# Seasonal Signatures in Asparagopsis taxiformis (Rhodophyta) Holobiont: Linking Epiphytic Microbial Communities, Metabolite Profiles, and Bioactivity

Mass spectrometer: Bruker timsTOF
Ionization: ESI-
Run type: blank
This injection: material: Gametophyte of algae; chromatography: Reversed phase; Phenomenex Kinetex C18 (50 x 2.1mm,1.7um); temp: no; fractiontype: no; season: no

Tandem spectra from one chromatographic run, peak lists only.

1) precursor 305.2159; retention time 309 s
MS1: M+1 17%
major (above 50% of base peak)	305.215
moderate (15-50%)	289.166, 219.086

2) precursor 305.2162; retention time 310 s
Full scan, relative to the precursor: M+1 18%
major (above 50% of base peak)	305.216
moderate (15-50%)	244.877

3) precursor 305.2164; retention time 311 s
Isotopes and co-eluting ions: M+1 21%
major (above 50% of base peak)	289.167, 220.086, 305.213

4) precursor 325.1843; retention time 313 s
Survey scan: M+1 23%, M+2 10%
major (above 50% of base peak)	325.185
minor (below 15%)	291.472, 183.014

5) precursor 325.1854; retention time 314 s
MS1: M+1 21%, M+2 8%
major (above 50% of base peak)	325.185

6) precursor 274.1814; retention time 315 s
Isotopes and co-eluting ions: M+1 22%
major (above 50% of base peak)	217.110
moderate (15-50%)	218.114, 188.940, 206.950

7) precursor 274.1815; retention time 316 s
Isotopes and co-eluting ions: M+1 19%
major (above 50% of base peak)	217.111, 188.941
moderate (15-50%)	218.113, 206.950, 274.184
minor (below 15%)	246.944

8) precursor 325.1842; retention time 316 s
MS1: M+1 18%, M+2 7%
major (above 50% of base peak)	325.184

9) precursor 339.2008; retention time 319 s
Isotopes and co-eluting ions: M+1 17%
major (above 50% of base peak)	339.201
minor (below 15%)	183.007

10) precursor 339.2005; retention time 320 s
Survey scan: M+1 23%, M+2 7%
major (above 50% of base peak)	339.201
minor (below 15%)	178.927

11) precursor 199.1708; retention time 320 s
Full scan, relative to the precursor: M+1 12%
major (above 50% of base peak)	199.170, 116.927

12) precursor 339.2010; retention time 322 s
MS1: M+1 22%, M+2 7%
major (above 50% of base peak)	339.201
minor (below 15%)	183.014
